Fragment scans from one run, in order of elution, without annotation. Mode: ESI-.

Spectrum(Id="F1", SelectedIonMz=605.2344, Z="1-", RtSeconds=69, mzs=[215.088,531.301,605.233], intensities=[10,100,7])

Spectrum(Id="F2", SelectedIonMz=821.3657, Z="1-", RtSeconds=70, mzs=[96.959,112.985,135.030,267.074,531.301,821.364], intensities=[5,5,5,14,100,11])

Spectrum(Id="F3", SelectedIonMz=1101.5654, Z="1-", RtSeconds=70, mzs=[531.301,1101.567], intensities=[100,4])

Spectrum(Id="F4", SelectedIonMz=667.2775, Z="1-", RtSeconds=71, mzs=[68.995,112.985,118.941,531.301,551.267,553.283,599.291,667.274], intensities=[6,13,7,100,4,32,4,6])

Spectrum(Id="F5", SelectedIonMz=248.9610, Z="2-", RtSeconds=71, mzs=[58.990,68.995,112.985,152.978,154.973], intensities=[12,27,96,6,100])

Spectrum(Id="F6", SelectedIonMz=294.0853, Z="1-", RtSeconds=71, mzs=[59.013,150.041,164.046,178.037,192.038,206.068,207.040,216.053,234.063,294.085], intensities=[16,4,5,34,5,22,6,5,100,28])

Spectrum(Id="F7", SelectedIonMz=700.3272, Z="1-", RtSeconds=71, mzs=[531.301,532.301], intensities=[100,6])

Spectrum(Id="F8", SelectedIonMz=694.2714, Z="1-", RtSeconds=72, mzs=[60.922,96.959,112.985,124.007,531.301], intensities=[5,6,5,4,100])

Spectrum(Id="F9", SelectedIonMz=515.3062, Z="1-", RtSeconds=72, mzs=[60.920,68.995,87.008,96.959,112.985,121.029,177.056,301.700,515.305], intensities=[1,1,1,5,1,1,1,1,100])

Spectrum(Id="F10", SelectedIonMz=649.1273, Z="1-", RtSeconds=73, mzs=[60.921,68.995,83.013,112.985,175.051,176.071,191.974,213.014,218.960,257.013,275.023,353.022,380.034,385.011,386.021,435.023,531.297,580.048], intensities=[20,23,18,47,17,23,92,21,16,14,31,56,21,20,66,100,34,14])

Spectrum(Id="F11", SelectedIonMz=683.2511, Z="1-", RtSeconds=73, mzs=[60.917,60.920,68.995,99.008,112.985,113.060,213.014,453.034,454.037,531.302,569.257], intensities=[7,6,8,5,21,4,4,5,17,100,5])

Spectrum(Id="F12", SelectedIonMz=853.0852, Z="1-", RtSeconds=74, mzs=[60.925,68.995,112.985,144.867,215.024,215.049,364.772,376.446,531.304,532.307,853.093], intensities=[21,21,27,7,13,100,8,8,36,14,58])

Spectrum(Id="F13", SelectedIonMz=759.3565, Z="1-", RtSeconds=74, mzs=[60.921,68.995,112.985], intensities=[6,59,100])

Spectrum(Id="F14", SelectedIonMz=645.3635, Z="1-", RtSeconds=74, mzs=[73.040,87.055,112.985,129.066,140.071,144.077,186.088,200.071,217.098,225.161,256.110,274.120,276.135,291.146,385.245,404.195,533.303,645.363], intensities=[35,40,22,49,38,78,15,25,17,28,49,100,25,15,19,98,24,71])

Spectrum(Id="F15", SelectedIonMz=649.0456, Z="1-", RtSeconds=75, mzs=[68.995,83.013,89.023,112.985,175.052,176.071,191.974,218.961,256.005,257.012,275.024,353.022,380.036,385.011,386.020,435.023,531.296,649.042], intensities=[4,3,3,9,3,8,23,4,4,4,8,15,7,6,15,22,4,100])

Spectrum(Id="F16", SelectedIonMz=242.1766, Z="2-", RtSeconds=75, mzs=[78.958,88.039,89.023,168.043,181.159,198.186,224.166,225.150,242.176], intensities=[6,4,3,7,27,2,7,50,100])

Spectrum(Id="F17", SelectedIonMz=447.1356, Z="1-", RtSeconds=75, mzs=[57.034,59.013,78.958,83.049,87.008,89.023,95.049,97.065,99.044,113.060,143.070,149.000,159.065,179.011,215.163,215.190,417.124,447.135], intensities=[2,1,7,1,4,1,1,2,2,2,1,6,1,2,2,4,1,100])

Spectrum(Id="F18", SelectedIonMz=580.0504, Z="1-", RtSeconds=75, mzs=[57.033,58.966,68.995,69.890,87.008,89.023,97.065,112.985,113.060,156.053,367.036,490.859,491.046,559.037,560.046,580.050], intensities=[2,1,1,1,1,2,1,1,1,1,8,1,2,2,3,100])

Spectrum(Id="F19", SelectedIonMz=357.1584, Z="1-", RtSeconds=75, mzs=[57.034,79.956,87.008,97.065,113.060,125.060,130.087,143.071,218.012,247.153,248.166,249.169,357.156], intensities=[7,5,20,6,7,5,8,7,6,18,19,95,100])

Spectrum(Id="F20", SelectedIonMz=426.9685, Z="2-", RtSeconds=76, mzs=[57.033,59.013,60.921,79.956,80.964,87.008,97.065,130.087,186.124,200.140,227.140,383.232,386.954,406.962,426.969], intensities=[6,6,6,44,100,8,5,5,4,5,6,4,7,76,87])

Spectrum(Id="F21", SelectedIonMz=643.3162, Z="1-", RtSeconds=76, mzs=[96.959,112.985,218.997,515.302,531.301,643.313], intensities=[6,5,10,5,100,7])

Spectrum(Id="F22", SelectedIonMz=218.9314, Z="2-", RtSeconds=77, mzs=[57.034,60.920,71.013,87.008,88.039,89.023,89.043,133.065,145.061,146.082,147.085,173.061,174.989,175.037,178.993,190.989,191.071,199.000], intensities=[8,16,12,9,100,32,23,36,15,50,22,21,39,13,11,22,19,11])

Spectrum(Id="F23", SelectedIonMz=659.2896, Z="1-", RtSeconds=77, mzs=[68.995,83.049,112.985,231.125,531.301], intensities=[4,8,7,5,100])

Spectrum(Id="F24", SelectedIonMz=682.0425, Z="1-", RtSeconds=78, mzs=[60.919,92.996,97.065,112.985,143.011,213.014,239.012,244.211,453.033,546.756,650.051,682.043], intensities=[4,5,5,9,20,33,5,4,100,4,7,54])

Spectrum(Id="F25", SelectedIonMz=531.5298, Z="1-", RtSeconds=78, mzs=[96.959,218.995,219.019], intensities=[100,11,10])

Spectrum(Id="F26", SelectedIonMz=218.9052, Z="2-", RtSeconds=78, mzs=[57.034,60.570,71.013,71.049,87.008,88.039,89.023,89.043,133.065,145.061,146.082,147.085,173.060,174.990,175.038,190.989,191.071,198.999], intensities=[5,5,10,6,5,100,19,8,17,5,50,10,9,18,5,9,9,6])

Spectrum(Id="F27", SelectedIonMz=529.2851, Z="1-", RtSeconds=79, mzs=[57.033,60.924,62.939,83.049,87.008,96.959,97.065,99.044,112.984,113.059,120.971,121.029,143.071,165.019,177.056,301.711,529.284], intensities=[1,2,1,1,1,13,1,1,1,1,1,1,1,1,1,1,100])

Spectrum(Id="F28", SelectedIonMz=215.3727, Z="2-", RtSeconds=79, mzs=[57.034,59.013,73.029,87.008,89.024,103.039,104.035,115.020,125.097,127.076,131.071,148.043,153.092,153.128,171.102,194.988,197.118,219.104], intensities=[21,17,21,24,83,43,80,21,40,14,23,38,23,100,72,23,49,26])

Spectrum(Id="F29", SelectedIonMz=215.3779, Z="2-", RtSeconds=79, mzs=[57.034,59.013,60.922,87.008,88.039,89.023,103.039,104.034,115.020,125.097,131.071,148.043,153.092,153.128,171.102,171.139,194.987,197.118], intensities=[25,23,16,22,13,95,49,74,14,40,26,35,22,100,73,17,25,51])

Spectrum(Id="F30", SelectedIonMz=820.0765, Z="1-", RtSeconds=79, mzs=[60.917,60.920,68.995,86.979,112.985,702.291,820.077], intensities=[20,24,13,14,23,19,100])

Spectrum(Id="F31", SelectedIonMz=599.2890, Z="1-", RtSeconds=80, mzs=[301.706,531.301], intensities=[4,100])

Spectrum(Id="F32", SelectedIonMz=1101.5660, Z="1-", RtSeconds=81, mzs=[96.959,531.300,1101.552], intensities=[5,100,7])

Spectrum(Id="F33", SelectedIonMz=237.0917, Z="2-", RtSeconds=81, mzs=[60.900,60.904,79.956,80.964,106.980,193.065,207.081,215.105,216.989,237.092], intensities=[1,1,10,1,2,1,1,6,2,100])

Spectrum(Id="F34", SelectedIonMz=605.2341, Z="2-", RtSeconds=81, mzs=[60.900,68.995,89.023,112.984,215.086,215.112,531.300,605.229], intensities=[5,5,5,5,26,8,100,7])

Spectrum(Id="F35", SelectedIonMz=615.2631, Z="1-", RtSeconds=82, mzs=[60.923,531.301], intensities=[4,100])

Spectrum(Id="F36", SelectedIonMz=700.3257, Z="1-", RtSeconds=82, mzs=[60.564,86.476,97.554,219.282,531.301,532.309], intensities=[7,4,4,16,100,8])

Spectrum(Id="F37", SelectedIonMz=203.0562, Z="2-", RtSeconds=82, mzs=[71.013,73.028,75.008,85.029,87.008,95.013,99.008,113.024,116.050,129.019,140.011,145.050,155.034,159.042,171.029,203.056], intensities=[14,7,8,7,9,8,100,9,7,8,4,5,6,38,11,26])

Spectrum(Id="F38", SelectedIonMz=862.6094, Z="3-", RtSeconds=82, mzs=[231.909,308.440,597.441,701.813,1345.700,2533.265], intensities=[70,70,75,100,87,79])

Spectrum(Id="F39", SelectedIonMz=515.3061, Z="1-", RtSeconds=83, mzs=[56.074,96.959,194.880,298.337,320.841,515.306], intensities=[1,9,1,1,1,100])

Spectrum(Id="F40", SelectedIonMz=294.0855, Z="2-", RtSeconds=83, mzs=[59.013,96.959,164.046,178.037,192.041,206.068,207.040,216.053,217.440,234.063,294.085], intensities=[15,8,4,33,5,22,4,4,9,100,28])

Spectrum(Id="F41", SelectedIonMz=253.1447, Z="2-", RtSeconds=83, mzs=[209.155,253.146], intensities=[100,13])

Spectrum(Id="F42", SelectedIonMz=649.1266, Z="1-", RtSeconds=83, mzs=[60.917,68.995,112.984,176.071,190.161,191.973,213.014,275.025,353.024,367.020,380.033,385.012,386.020,387.024,435.022,436.031,580.051,629.037], intensities=[13,11,12,12,7,33,21,14,23,12,11,12,21,14,100,9,15,15])

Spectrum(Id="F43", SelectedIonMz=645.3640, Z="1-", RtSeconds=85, mzs=[60.921,60.924,68.995,73.040,87.055,112.985,129.066,140.071,144.078,217.100,225.161,256.112,274.120,291.147,404.196,645.362], intensities=[38,24,21,40,36,32,31,25,47,21,32,19,100,19,74,64])

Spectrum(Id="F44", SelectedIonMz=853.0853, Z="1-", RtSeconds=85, mzs=[60.924,60.927,68.995,99.008,100.851,147.002,187.829,213.015,215.032,215.058,531.305,794.957,853.081], intensities=[16,15,14,10,10,9,11,20,62,100,13,11,85])

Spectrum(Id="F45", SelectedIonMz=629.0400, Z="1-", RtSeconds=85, mzs=[51.019,60.080,60.924,114.046,214.990,215.020,215.056,215.083,215.112,272.144,345.758,380.767,481.011,518.662,608.342,609.033,629.039], intensities=[1,1,3,2,2,10,10,3,2,2,1,2,2,2,2,2,100])

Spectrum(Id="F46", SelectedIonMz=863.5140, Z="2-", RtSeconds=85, mzs=[164.505,213.013,215.455,314.740,413.844,435.018,446.050,506.878], intensities=[8,9,100,7,7,19,8,9])

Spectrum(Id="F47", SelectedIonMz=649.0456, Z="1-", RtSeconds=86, mzs=[68.994,112.985,175.051,176.071,191.973,213.013,215.178,218.961,257.012,266.981,275.025,353.024,380.032,385.014,386.019,435.023,629.043,649.044], intensities=[2,4,2,4,10,3,19,3,2,2,5,8,3,3,8,20,3,100])

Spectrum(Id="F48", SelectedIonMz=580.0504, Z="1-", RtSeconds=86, mzs=[74.088,116.922,217.238,252.803,358.761,367.036,453.046,475.058,559.035,560.042,580.050], intensities=[1,1,6,1,1,8,1,1,2,2,100])

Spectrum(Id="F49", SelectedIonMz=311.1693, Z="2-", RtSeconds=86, mzs=[57.033,60.590,73.028,151.562,183.012,197.027,198.035,211.134,218.423,223.171,230.026,250.994,261.530,267.230,290.985,293.213,311.169,327.697], intensities=[1,1,1,1,3,4,3,1,3,1,1,1,1,1,3,3,100,1])

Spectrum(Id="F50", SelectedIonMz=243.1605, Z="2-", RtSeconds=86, mzs=[59.012,110.024,131.070,139.111,181.159,182.163,194.987,197.951,199.967,202.991,218.404,222.997,225.149,226.153,243.158], intensities=[3,9,3,3,60,7,3,3,3,4,5,4,51,16,100])

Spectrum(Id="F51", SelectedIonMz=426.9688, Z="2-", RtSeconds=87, mzs=[60.922,79.956,80.964,386.955,406.962,426.968], intensities=[6,35,100,7,74,79])

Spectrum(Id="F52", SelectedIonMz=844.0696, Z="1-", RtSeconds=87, mzs=[60.788,71.643,92.289,104.261,215.578,215.604,655.792,750.473,830.363], intensities=[28,12,10,11,39,100,12,12,13])

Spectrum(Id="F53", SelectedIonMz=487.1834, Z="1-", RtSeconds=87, mzs=[58.923,73.040,85.040,173.059,219.044,259.107,467.465,487.184], intensities=[6,72,11,11,13,100,6,70])

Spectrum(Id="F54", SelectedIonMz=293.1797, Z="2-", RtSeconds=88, mzs=[60.666,96.959,216.835,234.063,252.989,272.996,293.180], intensities=[2,49,10,4,3,4,100])

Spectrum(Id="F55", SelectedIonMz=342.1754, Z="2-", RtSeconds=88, mzs=[60.665,79.956,124.007,130.087,205.042,208.148,216.811,216.838,322.992,342.175], intensities=[5,61,68,3,18,3,10,14,3,100])

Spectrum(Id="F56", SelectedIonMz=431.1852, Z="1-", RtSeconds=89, mzs=[60.920,60.923,78.958,125.096,171.056,173.058,199.038,231.010,231.075,350.270,391.000,411.003,431.188], intensities=[10,14,21,8,8,51,86,9,100,7,11,26,15])

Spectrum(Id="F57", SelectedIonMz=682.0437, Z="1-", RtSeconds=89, mzs=[83.095,143.011,213.014,229.009,239.012,320.815,413.239,453.034,650.054,682.042], intensities=[5,23,37,8,6,4,4,100,13,46])

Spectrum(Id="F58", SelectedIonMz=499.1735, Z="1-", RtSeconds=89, mzs=[57.034,68.995,79.956,96.959,98.955,112.985,391.002,415.088,478.996], intensities=[19,61,51,22,25,100,19,19,28])

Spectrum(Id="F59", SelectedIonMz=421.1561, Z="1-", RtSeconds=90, mzs=[57.033,60.928,80.964,139.010,162.942,215.981,216.011,216.043,216.077,265.758,301.711,360.999,400.987,421.157], intensities=[14,26,70,17,16,17,35,100,32,17,32,20,23,27])

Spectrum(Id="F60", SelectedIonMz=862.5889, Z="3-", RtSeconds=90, mzs=[301.704,435.021,701.179,701.292,844.079,1984.302,2286.126], intensities=[100,52,44,44,43,38,38])

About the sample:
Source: Danio rerio
Mass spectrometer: Thermo Q Exactive HF-X Orbitrap
Preparation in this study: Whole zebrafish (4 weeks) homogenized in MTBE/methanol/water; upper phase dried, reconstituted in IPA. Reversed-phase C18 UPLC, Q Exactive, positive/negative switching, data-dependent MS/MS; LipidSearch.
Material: muscle
Time: 4 weeks
Method: reversed phase C18, positive/negative switching, lipidomics
Genotype: wild type
Sample: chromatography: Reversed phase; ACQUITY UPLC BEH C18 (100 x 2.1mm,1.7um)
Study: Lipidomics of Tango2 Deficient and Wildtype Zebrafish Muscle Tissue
